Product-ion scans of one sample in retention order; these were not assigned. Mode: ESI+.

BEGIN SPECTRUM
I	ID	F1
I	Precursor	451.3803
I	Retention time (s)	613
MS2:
'451.3752','1000'
'449.2948','33'
'431.2874','32'
'417.2588','33'
'414.2725','130'
'413.2643','953'
'412.1195','31'
'382.2973','54'
'381.2967','35'
'375.2797','70'
'317.9134','42'
'313.1828','36'
'301.1302','27'
'270.8425','33'
'251.0598','30'
'212.1097','41'
END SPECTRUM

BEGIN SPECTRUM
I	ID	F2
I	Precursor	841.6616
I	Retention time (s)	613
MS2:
'703.8660','66'
'703.7234','72'
'702.8566','80'
'636.8989','69'
'567.8849','77'
'459.0249','65'
'455.3225','69'
'452.3746','195'
'451.3751','647'
'430.9069','108'
'415.2731','109'
'414.2682','325'
'413.2645','1000'
'412.9563','75'
'411.2391','69'
'410.8275','71'
'410.3476','74'
'362.9216','98'
'348.1211','80'
'301.1412','112'
'300.7966','66'
'226.9502','481'
END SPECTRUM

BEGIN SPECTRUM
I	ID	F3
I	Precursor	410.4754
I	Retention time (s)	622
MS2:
'410.4715','1000'
'391.2142','204'
'371.1530','189'
'313.2631','199'
'301.1379','194'
'253.9943','194'
'227.9549','254'
'189.0111','189'
END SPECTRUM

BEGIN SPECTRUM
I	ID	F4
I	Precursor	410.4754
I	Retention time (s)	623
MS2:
'410.4730','1000'
'333.0395','252'
'331.2611','381'
'326.1561','286'
'301.1371','374'
'276.9422','279'
'268.8867','279'
'209.1859','259'
'189.0206','340'
'186.2250','299'
'171.0000','245'
END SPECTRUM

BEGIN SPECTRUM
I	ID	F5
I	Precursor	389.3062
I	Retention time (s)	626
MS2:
'389.3012','1000'
'387.3692','18'
'387.2513','22'
'376.9621','20'
'359.2852','46'
'352.7818','21'
'347.3836','23'
'347.2507','36'
'320.8660','45'
'315.2321','21'
'311.8066','20'
'289.1842','20'
'252.8741','57'
'252.0127','27'
'250.9459','18'
'220.8621','20'
'184.8899','13'
'168.0381','25'
'167.0314','42'
'151.1180','23'
'149.0226','101'
'145.9009','22'
END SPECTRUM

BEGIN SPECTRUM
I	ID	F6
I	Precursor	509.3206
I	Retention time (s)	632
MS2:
'509.3139','1000'
'506.5575','47'
'493.5614','62'
'489.8120','48'
'441.2900','50'
'439.1315','47'
'431.8752','64'
'367.2804','58'
'336.8180','65'
'320.2070','53'
'308.8869','99'
'296.8096','44'
'272.8151','59'
'197.9928','43'
'190.8689','43'
'184.8891','54'
'135.0311','43'
END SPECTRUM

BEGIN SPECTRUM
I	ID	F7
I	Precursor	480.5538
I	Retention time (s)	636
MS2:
'480.5483','1000'
'478.5410','50'
'478.3015','42'
'475.4546','43'
'442.2979','55'
'441.2996','71'
'413.2557','54'
'330.2420','49'
'325.2085','46'
'320.8657','49'
'256.3094','59'
'256.2584','62'
'228.2620','53'
'216.8551','44'
'213.0877','49'
'201.1613','65'
'199.9634','62'
END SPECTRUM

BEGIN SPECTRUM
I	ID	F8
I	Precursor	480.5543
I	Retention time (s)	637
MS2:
'477.7913','473'
'477.3302','398'
'474.2175','409'
'458.8363','430'
'448.6739','376'
'442.2939','387'
'441.2895','1000'
'427.7555','420'
'423.4769','527'
'413.1576','452'
'282.3104','344'
'271.9764','376'
'267.1726','484'
'242.2839','721'
'239.9053','398'
'226.9531','495'
'195.1680','420'
'162.9403','376'
'154.9613','473'
'144.8808','376'
END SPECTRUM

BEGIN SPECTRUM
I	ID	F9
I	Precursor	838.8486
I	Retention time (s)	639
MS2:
'770.9130','87'
'770.8176','83'
'703.8647','139'
'702.8591','331'
'634.9287','112'
'634.8704','107'
'566.8798','174'
'496.5731','83'
'495.5693','118'
'494.5433','76'
'488.4646','72'
'456.8806','98'
'439.1539','87'
'430.9066','284'
'429.9474','76'
'362.9189','123'
'298.9307','76'
'264.1228','74'
'242.9231','87'
'226.9493','1000'
'158.9602','128'
'156.9893','96'
END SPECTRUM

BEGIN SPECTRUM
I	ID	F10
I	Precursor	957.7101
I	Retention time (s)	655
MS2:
'957.7003','1000'
'955.7147','94'
'955.6015','102'
'893.2105','104'
'851.7663','98'
'730.4836','104'
'729.4842','138'
'728.8253','90'
'680.4556','117'
'679.4818','194'
'600.8447','102'
'566.9466','106'
'442.2923','92'
'430.9074','144'
'402.4899','111'
'362.9190','207'
'243.9356','96'
'242.9295','96'
'226.9493','509'
'216.9159','94'
'161.9736','106'
'158.9605','173'
END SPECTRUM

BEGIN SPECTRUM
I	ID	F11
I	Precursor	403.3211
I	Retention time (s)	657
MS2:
'401.3057','1000'
'336.9301','833'
'332.7999','833'
'326.7207','750'
'269.8536','729'
'205.0099','771'
END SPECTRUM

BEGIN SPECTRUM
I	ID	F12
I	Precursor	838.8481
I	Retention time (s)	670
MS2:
'767.5280','70'
'703.8576','68'
'702.8625','318'
'634.8716','259'
'566.8876','507'
'566.6698','76'
'524.3790','78'
'500.9065','94'
'498.8957','91'
'488.8106','71'
'472.9180','83'
'447.9044','68'
'431.9200','83'
'430.9117','410'
'362.9268','115'
'294.9342','126'
'291.1956','83'
'242.9524','86'
'227.9467','66'
'226.9504','1000'
'200.9495','70'
'158.9640','136'
END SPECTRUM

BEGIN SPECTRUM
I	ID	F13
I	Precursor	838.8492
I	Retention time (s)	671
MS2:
'837.1273','56'
'835.8551','60'
'770.8626','56'
'703.8523','71'
'702.8692','321'
'634.8745','170'
'566.8884','185'
'540.8883','59'
'498.9032','210'
'471.0872','65'
'437.1934','51'
'430.9094','160'
'366.9056','51'
'364.9236','55'
'362.9265','184'
'321.1305','51'
'294.9408','96'
'291.1995','71'
'226.9512','1000'
'158.9642','89'
'137.1372','64'
'127.1677','51'
END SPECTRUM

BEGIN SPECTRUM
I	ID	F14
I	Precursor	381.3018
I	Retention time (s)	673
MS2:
'344.2194','100'
'343.2247','278'
'342.2198','1000'
'317.2097','59'
'316.2162','56'
'315.2075','159'
'311.2665','55'
'268.9953','60'
'259.1471','104'
'246.1378','73'
'245.1304','99'
'243.9554','79'
'231.1162','63'
'226.9462','57'
'217.1011','163'
'215.0887','56'
'207.0805','67'
'200.0471','79'
'193.0644','64'
'169.9377','55'
'158.9649','68'
'122.9828','55'
END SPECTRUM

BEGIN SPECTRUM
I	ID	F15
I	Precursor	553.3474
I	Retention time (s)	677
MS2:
'553.3407','24'
'551.6294','22'
'551.3489','21'
'550.6225','50'
'538.3077','22'
'500.2859','22'
'499.3362','22'
'499.2801','103'
'498.2823','387'
'497.7351','36'
'497.2782','1000'
'496.6656','22'
'444.1001','24'
'443.2448','22'
'442.2218','26'
'441.2140','115'
END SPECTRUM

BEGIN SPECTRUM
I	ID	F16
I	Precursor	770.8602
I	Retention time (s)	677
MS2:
'767.5109','98'
'703.8740','82'
'702.8452','81'
'651.8390','79'
'634.8845','182'
'567.8943','72'
'567.3898','75'
'566.8900','187'
'548.2488','72'
'513.4431','74'
'504.3287','72'
'500.9058','177'
'499.9055','74'
'498.9011','513'
'470.2873','84'
'430.9135','312'
'362.9225','313'
'329.2484','81'
'226.9489','1000'
'196.8628','95'
'158.9625','326'
'118.1207','72'
END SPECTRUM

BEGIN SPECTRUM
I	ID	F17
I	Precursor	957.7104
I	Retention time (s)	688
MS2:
'957.6980','1000'
'954.8065','86'
'915.5562','79'
'892.2671','84'
'872.2792','84'
'772.3087','84'
'770.8473','113'
'729.4905','131'
'680.4637','171'
'679.4689','229'
'622.9315','83'
'494.5542','171'
'482.7775','90'
'430.9118','92'
'362.9175','171'
'352.7857','83'
'338.2542','83'
'252.8762','79'
'243.9393','98'
'242.9208','77'
'226.9467','259'
'158.9636','98'
END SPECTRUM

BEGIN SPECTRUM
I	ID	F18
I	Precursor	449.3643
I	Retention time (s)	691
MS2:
'449.3600','1000'
'413.0021','31'
'407.2181','33'
'403.2804','17'
'383.2908','25'
'381.3033','52'
'380.9857','25'
'357.0731','31'
'259.0293','29'
'256.2943','27'
'242.9293','39'
'242.2832','32'
'228.2409','31'
'226.9445','31'
'223.1110','35'
'158.9643','32'
'157.8570','38'
END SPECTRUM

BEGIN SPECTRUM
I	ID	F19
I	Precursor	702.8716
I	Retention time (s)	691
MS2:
'700.4667','103'
'699.5029','74'
'634.8785','161'
'583.5433','68'
'567.9060','118'
'566.8898','142'
'548.1382','65'
'536.7027','60'
'499.9112','91'
'498.8975','199'
'432.9094','66'
'431.9192','66'
'430.9119','927'
'389.1248','65'
'382.2455','69'
'362.9235','232'
'299.7560','66'
'294.9408','80'
'226.9530','1000'
'177.7871','76'
'160.9731','68'
'158.9634','222'
END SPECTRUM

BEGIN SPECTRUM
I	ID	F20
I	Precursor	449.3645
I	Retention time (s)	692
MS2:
'449.3600','1000'
'447.3558','22'
'446.2819','26'
'424.1606','26'
'403.2801','22'
'382.2978','32'
'381.2942','77'
'358.0262','25'
'352.8143','27'
'307.2603','21'
'272.8656','32'
'261.0268','27'
'243.9410','38'
'243.0776','21'
'242.9240','27'
'228.2705','29'
'226.9484','48'
'222.8916','21'
'180.9918','22'
'168.1710','20'
'166.0919','24'
'158.9647','21'
END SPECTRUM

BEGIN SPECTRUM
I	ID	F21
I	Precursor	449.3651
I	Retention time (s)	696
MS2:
'447.3102','590'
'447.2773','834'
'447.1740','680'
'446.9995','603'
'404.2751','449'
'381.2956','1000'
'366.9755','474'
'338.1785','449'
'335.8619','487'
'242.9216','590'
'226.9499','859'
'178.9911','705'
'175.9526','526'
'169.1319','641'
'107.9658','564'
END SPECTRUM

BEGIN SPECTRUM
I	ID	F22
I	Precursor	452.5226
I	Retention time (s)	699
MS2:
'452.5161','1000'
'450.3651','123'
'450.2401','84'
'449.3635','84'
'434.8506','68'
'414.2689','68'
'413.2686','59'
'413.2059','64'
'384.2285','61'
'315.0886','65'
'256.3005','56'
'256.2686','67'
'240.2365','58'
'228.2656','54'
'226.9470','61'
'215.2524','70'
'187.0334','58'
END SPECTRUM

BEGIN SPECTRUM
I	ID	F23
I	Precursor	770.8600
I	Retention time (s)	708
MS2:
'702.8533','87'
'635.8629','59'
'634.8619','105'
'566.8839','231'
'500.9077','91'
'499.8945','64'
'498.9026','377'
'459.3820','61'
'430.9126','331'
'403.0614','58'
'388.4005','64'
'362.9237','364'
'343.8701','65'
'305.1609','72'
'294.9364','182'
'228.9537','74'
'227.9518','127'
'226.9496','1000'
'200.9492','58'
'158.9618','344'
'129.9812','68'
'89.0863','59'
END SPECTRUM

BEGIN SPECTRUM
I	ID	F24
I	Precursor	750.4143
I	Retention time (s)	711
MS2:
'747.8516','171'
'746.8472','186'
'713.3832','95'
'712.4370','67'
'712.3764','353'
'711.3817','526'
'710.3841','492'
'709.4901','108'
'709.3787','1000'
'694.3555','67'
'693.3559','102'
'624.8383','79'
'566.8984','61'
'553.4822','59'
'524.5350','67'
'521.2203','61'
'498.8961','62'
'494.5677','79'
'226.9494','214'
'158.9639','59'
'147.1206','59'
'107.9680','79'
END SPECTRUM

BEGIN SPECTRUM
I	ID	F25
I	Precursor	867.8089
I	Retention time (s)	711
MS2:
'838.8503','145'
'770.8773','121'
'760.7237','116'
'726.8059','113'
'718.5234','145'
'702.8621','246'
'594.2747','159'
'593.2751','431'
'592.2695','225'
'566.8981','231'
'534.2618','197'
'508.3967','116'
'458.8517','127'
'457.8631','116'
'456.8756','124'
'430.9145','162'
'362.9245','263'
'294.9397','289'
'227.9592','136'
'227.0166','133'
'226.9502','1000'
'158.9618','124'
END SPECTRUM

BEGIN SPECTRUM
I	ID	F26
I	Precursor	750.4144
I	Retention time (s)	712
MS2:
'750.4074','67'
'747.8580','120'
'746.8428','133'
'713.3763','64'
'712.3841','315'
'711.3818','603'
'710.3879','557'
'709.3831','1000'
'694.3475','72'
'693.3385','147'
'681.3614','48'
'564.4370','54'
'552.8083','51'
'515.8829','51'
'457.8335','49'
'379.9377','67'
'352.9145','61'
'294.9500','49'
'226.9537','138'
'158.9654','51'
'122.1018','58'
'67.0719','54'
END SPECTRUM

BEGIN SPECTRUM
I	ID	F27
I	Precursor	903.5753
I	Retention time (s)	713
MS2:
'903.5787','92'
'900.6390','87'
'838.8607','117'
'772.8878','90'
'770.8540','112'
'744.7516','87'
'703.8630','85'
'702.8711','157'
'645.8180','78'
'634.9940','80'
'634.8761','379'
'584.9388','94'
'566.8963','85'
'519.2566','76'
'499.9059','90'
'430.9204','285'
'401.9300','78'
'362.9310','218'
'294.9395','101'
'226.9520','1000'
'171.9444','74'
'158.9619','129'
END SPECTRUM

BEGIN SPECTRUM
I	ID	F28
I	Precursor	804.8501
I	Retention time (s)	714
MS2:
'802.7911','109'
'770.8224','78'
'717.8809','81'
'714.7168','78'
'636.9041','101'
'635.8835','141'
'634.8663','103'
'580.9049','79'
'566.9344','141'
'566.8569','79'
'551.4174','87'
'530.8336','81'
'499.9264','85'
'498.9059','155'
'430.9051','145'
'363.9232','76'
'362.9279','110'
'243.1755','81'
'228.9693','99'
'227.9520','79'
'226.9502','1000'
'158.9596','120'
END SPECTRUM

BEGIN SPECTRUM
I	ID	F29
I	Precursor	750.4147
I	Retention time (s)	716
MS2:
'747.8435','25'
'746.8503','31'
'713.3831','36'
'712.3815','219'
'711.3808','506'
'710.3835','521'
'709.3785','1000'
'695.3532','24'
'694.3489','35'
'693.3463','52'
END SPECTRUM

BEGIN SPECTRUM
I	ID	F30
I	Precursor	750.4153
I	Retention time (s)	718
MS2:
'713.3843','37'
'712.3806','200'
'711.3801','521'
'710.3842','537'
'709.3799','1000'
'695.3432','33'
'693.3516','32'
'226.9488','22'
END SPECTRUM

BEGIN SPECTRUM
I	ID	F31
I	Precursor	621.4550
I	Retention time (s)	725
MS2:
'621.4501','1000'
'619.9061','89'
'619.4834','70'
'591.3665','63'
'575.3826','60'
'540.1791','58'
'523.5996','66'
'498.8992','65'
'431.9039','66'
'420.8507','68'
'369.0750','58'
'343.2264','233'
'337.3001','61'
'311.2942','120'
'299.1973','65'
'297.3445','58'
'275.1540','74'
'226.9482','176'
'164.8187','65'
'133.0975','60'
'117.0308','68'
'95.0850','66'
END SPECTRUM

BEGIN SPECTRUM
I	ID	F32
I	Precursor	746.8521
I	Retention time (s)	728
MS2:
'711.3794','117'
'710.3829','321'
'709.3810','1000'
END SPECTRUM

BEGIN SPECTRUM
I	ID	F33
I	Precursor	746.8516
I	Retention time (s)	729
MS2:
'746.8435','34'
'711.3845','117'
'710.3882','291'
'709.3838','1000'
'695.3544','22'
'693.3539','33'
'226.9533','20'
END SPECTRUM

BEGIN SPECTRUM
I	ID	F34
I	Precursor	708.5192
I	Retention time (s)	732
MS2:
'708.5140','1000'
'706.4433','73'
'705.4969','73'
'704.4200','68'
'687.4807','70'
'665.4606','220'
'664.4538','503'
'663.4551','554'
'607.3892','194'
'553.3418','71'
'552.3330','241'
'551.3265','853'
'497.2637','108'
'496.2666','522'
'495.2656','886'
'441.2115','66'
'440.1957','88'
'439.2017','275'
'401.2299','81'
'383.1339','77'
'362.9187','104'
'226.9507','157'
END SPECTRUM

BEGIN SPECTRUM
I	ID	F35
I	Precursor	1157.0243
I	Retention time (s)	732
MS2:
'1157.0146','90'
'1088.2126','36'
'1077.7916','31'
'948.7986','31'
'906.8462','31'
'881.3410','28'
'872.8588','35'
'702.8702','29'
'686.4617','28'
'685.4400','28'
'663.4686','33'
'660.8861','29'
'634.8992','31'
'566.8749','34'
'498.9518','28'
'498.9000','53'
'496.5722','122'
'495.5677','390'
'494.7256','30'
'494.5657','1000'
'447.9260','31'
'226.9538','72'
END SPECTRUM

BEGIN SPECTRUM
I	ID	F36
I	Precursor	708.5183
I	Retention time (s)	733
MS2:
'708.5125','956'
'705.4438','58'
'704.4324','56'
'665.4679','95'
'664.4584','397'
'663.4540','993'
'608.3953','81'
'607.3951','144'
'553.3412','88'
'552.3305','209'
'551.3267','410'
'502.4854','47'
'497.2721','50'
'496.3199','53'
'496.2686','336'
'495.2664','1000'
'440.2108','79'
'439.2010','209'
'430.9168','41'
'383.1459','64'
'301.1670','47'
'226.9485','115'
END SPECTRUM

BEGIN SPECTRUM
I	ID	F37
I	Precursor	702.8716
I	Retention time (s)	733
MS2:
'702.8646','95'
'663.7804','55'
'663.4588','114'
'641.2733','57'
'634.8837','134'
'607.3965','77'
'566.8849','295'
'551.3353','93'
'498.9024','169'
'495.2715','185'
'439.1991','105'
'432.9239','97'
'430.9143','1000'
'401.2255','55'
'364.9405','62'
'362.9283','382'
'345.1621','188'
'294.9818','77'
'294.9396','101'
'293.0126','54'
'226.9498','771'
'158.9641','331'
END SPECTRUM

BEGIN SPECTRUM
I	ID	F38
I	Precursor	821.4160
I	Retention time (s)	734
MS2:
'819.7580','66'
'755.7962','69'
'726.4586','96'
'687.4338','192'
'686.4394','333'
'685.4360','1000'
'681.2933','71'
'624.8430','68'
'566.8911','91'
'489.2779','77'
'486.2931','74'
'430.9209','119'
'362.9211','115'
'298.9157','69'
'243.9390','77'
'226.9497','159'
'163.1239','68'
'162.1253','68'
'161.1087','154'
'158.9608','61'
'156.1412','69'
'155.1133','78'
END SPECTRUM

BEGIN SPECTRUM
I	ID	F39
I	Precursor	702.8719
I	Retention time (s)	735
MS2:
'702.8756','60'
'663.4507','95'
'566.8870','171'
'551.3259','126'
'499.8892','66'
'498.8979','298'
'495.2679','80'
'478.2847','58'
'439.2045','91'
'431.9110','168'
'430.9131','934'
'401.2225','74'
'390.3107','57'
'363.9316','59'
'362.9227','422'
'345.1542','81'
'294.9326','119'
'266.1108','62'
'228.9545','84'
'226.9505','1000'
'216.9374','82'
'158.9633','216'
END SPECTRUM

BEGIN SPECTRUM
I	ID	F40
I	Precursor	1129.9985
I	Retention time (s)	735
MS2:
'1129.9855','98'
'1059.8279','65'
'999.2632','61'
'994.3241','60'
'991.7956','87'
'796.7778','64'
'765.5550','60'
'694.7823','64'
'685.4405','61'
'560.9890','59'
'556.8340','60'
'474.4055','59'
'473.4739','67'
'469.5420','57'
'468.5371','147'
'467.5361','460'
'466.5342','1000'
'364.9305','61'
'362.9156','116'
'316.9421','63'
'226.9476','116'
'158.9633','119'
END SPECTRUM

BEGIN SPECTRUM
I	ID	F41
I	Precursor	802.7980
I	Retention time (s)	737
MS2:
'800.6995','95'
'799.7588','85'
'768.9406','107'
'710.3986','107'
'700.6290','76'
'685.4654','74'
'666.3666','99'
'498.8987','236'
'430.9173','248'
'375.2804','87'
'362.9235','231'
'329.3246','112'
'320.8627','74'
'227.9554','78'
'226.9511','531'
'158.9611','124'
'147.1180','87'
'146.1166','1000'
'137.1042','128'
'136.1127','103'
'100.1145','97'
'90.9734','109'
END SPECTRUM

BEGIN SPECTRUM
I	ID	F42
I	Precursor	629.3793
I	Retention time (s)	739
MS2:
'629.3753','1000'
'627.5032','181'
'627.4032','53'
'626.6585','70'
'626.3019','74'
'592.8743','76'
'586.5090','74'
'570.8481','78'
'565.1369','78'
'516.7149','91'
'516.4932','103'
'512.9079','128'
'430.9234','68'
'341.3560','84'
'242.9188','113'
'226.9539','165'
'158.9656','105'
'133.0772','93'
'131.0758','95'
'130.1681','91'
END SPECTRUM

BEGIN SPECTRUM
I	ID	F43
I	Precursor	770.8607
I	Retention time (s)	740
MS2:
'770.8558','121'
'730.7847','54'
'702.8634','63'
'635.8705','72'
'634.8697','230'
'567.8873','52'
'566.8859','254'
'535.2908','57'
'499.9081','113'
'498.9008','418'
'483.8893','57'
'431.9181','74'
'430.9123','364'
'417.0092','64'
'389.8698','53'
'362.9247','302'
'227.9629','62'
'226.9504','1000'
'161.0256','51'
'158.9617','129'
'108.0800','88'
'78.8787','50'
END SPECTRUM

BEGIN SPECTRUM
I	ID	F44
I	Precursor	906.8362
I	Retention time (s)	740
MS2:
'903.5571','128'
'886.5694','63'
'838.8380','95'
'814.7880','60'
'770.8484','229'
'703.9240','66'
'702.8616','235'
'634.8779','142'
'607.2988','61'
'566.8913','121'
'548.4160','78'
'498.8986','64'
'434.9531','69'
'430.9131','255'
'362.9262','355'
'295.9387','60'
'227.9523','73'
'226.9497','1000'
'226.7789','66'
'208.9532','67'
'158.9612','173'
'131.0821','66'
END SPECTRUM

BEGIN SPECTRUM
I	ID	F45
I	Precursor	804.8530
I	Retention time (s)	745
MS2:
'801.2913','87'
'770.8537','82'
'702.8774','112'
'634.8676','180'
'566.8915','125'
'503.4585','87'
'498.9055','184'
'437.1906','93'
'432.9105','89'
'431.9234','194'
'430.9138','410'
'391.2832','85'
'362.9255','156'
'294.9330','93'
'228.9548','89'
'226.9534','414'
'216.9290','89'
'158.9608','154'
'148.0708','82'
'146.1167','1000'
'100.1067','85'
'52.8963','95'
END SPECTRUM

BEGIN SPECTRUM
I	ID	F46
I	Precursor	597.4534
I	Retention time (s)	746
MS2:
'597.4520','485'
'594.6271','129'
'567.9252','86'
'566.8893','138'
'558.5522','115'
'550.5856','99'
'502.4922','86'
'498.8943','210'
'430.9156','375'
'414.7702','120'
'362.9265','388'
'299.8756','129'
'298.2922','90'
'295.9559','99'
'255.1922','99'
'254.3058','93'
'226.9500','1000'
'201.1190','99'
'183.1203','117'
'158.9633','228'
'139.0828','108'
'122.0969','158'
END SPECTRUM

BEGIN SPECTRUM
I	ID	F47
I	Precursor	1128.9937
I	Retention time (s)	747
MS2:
'1128.9772','190'
'1066.7739','104'
'1058.9354','99'
'1042.8098','128'
'839.8565','115'
'833.0180','128'
'785.7753','99'
'702.8789','157'
'585.5383','99'
'519.9120','99'
'504.8781','93'
'467.5364','483'
'466.5316','1000'
'453.8712','95'
'430.9128','221'
'384.1884','104'
'362.9206','102'
'228.9572','88'
'226.9503','351'
'200.9440','91'
'175.0293','119'
'158.9625','194'
END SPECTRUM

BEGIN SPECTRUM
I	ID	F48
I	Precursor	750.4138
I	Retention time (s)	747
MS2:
'747.8615','36'
'746.8487','48'
'713.3895','35'
'712.3801','172'
'711.3784','474'
'710.3816','558'
'709.5081','36'
'709.3801','1000'
'696.3206','33'
'695.3539','50'
'694.3523','36'
'693.3507','49'
'686.4518','31'
'685.4333','99'
'631.4467','34'
'583.8838','29'
'494.5583','56'
'401.1873','28'
'294.9471','27'
'226.9509','149'
'172.9529','27'
'158.9622','98'
END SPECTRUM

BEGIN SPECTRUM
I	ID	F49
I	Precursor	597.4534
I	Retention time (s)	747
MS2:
'597.4448','1000'
'581.8992','77'
'511.4340','77'
'503.4400','116'
'502.4821','152'
'498.8936','73'
'430.9093','374'
'379.3784','79'
'362.9271','247'
'352.7978','77'
'343.2206','148'
'312.3210','73'
'311.2914','81'
'294.9398','79'
'264.2117','85'
'263.1258','102'
'243.9555','96'
'227.9528','73'
'226.9516','395'
'163.1214','73'
'158.9633','322'
'56.0289','106'
END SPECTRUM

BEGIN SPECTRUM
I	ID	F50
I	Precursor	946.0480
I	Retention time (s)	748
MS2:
'838.8708','48'
'807.3414','50'
'702.8757','64'
'515.8863','50'
'482.5251','62'
'471.4883','46'
'468.5398','129'
'467.5381','229'
'466.5331','1000'
'447.4370','50'
'430.9132','47'
'430.7964','48'
'405.2639','47'
'399.0215','47'
'362.9240','76'
'303.1143','46'
'287.1140','46'
'270.9903','47'
'242.9276','89'
'226.9498','120'
'216.9227','54'
'200.9492','95'
END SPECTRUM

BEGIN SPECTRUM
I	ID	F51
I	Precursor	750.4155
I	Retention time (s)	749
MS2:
'748.8431','47'
'747.8560','86'
'746.8417','120'
'713.3897','71'
'712.3864','215'
'711.3813','639'
'710.3869','507'
'709.3813','1000'
'708.7575','44'
'696.3421','38'
'695.3509','62'
'693.3524','136'
'686.4236','105'
'566.8892','44'
'542.9422','41'
'520.3116','39'
'510.7970','39'
'466.8299','40'
'456.8425','39'
'430.9120','94'
'226.9489','97'
'158.9620','62'
END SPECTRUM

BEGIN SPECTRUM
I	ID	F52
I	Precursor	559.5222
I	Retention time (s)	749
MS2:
'559.5180','1000'
'557.4377','79'
'557.0995','63'
'556.3668','83'
'551.8878','107'
'521.3500','71'
'490.8785','85'
'430.9343','125'
'430.8994','55'
'420.8932','79'
'398.8799','73'
'354.8958','71'
'352.9021','73'
'320.8995','77'
'276.9509','77'
'252.9158','71'
'230.9312','113'
'226.9517','95'
'218.9157','79'
'216.9276','91'
'158.9639','67'
'148.9395','89'
END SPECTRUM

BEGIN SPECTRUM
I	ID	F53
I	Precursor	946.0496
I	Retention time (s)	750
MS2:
'941.7795','62'
'874.3325','68'
'732.7763','57'
'706.8730','69'
'702.8649','57'
'663.4572','60'
'641.1393','60'
'624.8450','78'
'608.8833','56'
'495.5866','71'
'480.5139','89'
'467.5396','452'
'466.5338','1000'
'465.9749','68'
'447.8939','59'
'437.2004','65'
'430.9148','89'
'363.9255','65'
'362.9277','94'
'226.9509','211'
'216.9209','57'
'158.9638','83'
END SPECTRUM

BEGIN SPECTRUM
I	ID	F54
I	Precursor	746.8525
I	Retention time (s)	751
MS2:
'746.8488','235'
'744.8490','64'
'711.5109','52'
'711.3842','176'
'710.3877','359'
'709.3810','1000'
'677.4255','52'
'566.8930','78'
'524.8284','56'
'494.5696','79'
'441.3009','59'
'388.8827','52'
'316.0833','51'
'306.9639','59'
'267.1522','71'
'263.1302','68'
'252.9223','53'
'243.9411','67'
'226.9531','216'
'174.9399','59'
'164.9218','53'
'158.9658','59'
END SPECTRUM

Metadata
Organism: Cyanobacteria
MS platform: maXis
Preparation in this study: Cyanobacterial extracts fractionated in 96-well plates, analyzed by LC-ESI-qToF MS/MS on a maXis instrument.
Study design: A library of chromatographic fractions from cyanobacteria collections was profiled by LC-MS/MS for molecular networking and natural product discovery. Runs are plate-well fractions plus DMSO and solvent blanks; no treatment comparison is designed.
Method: LC-ESI-qToF MS/MS, maXis
Data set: Cyanobacteria
MassIVE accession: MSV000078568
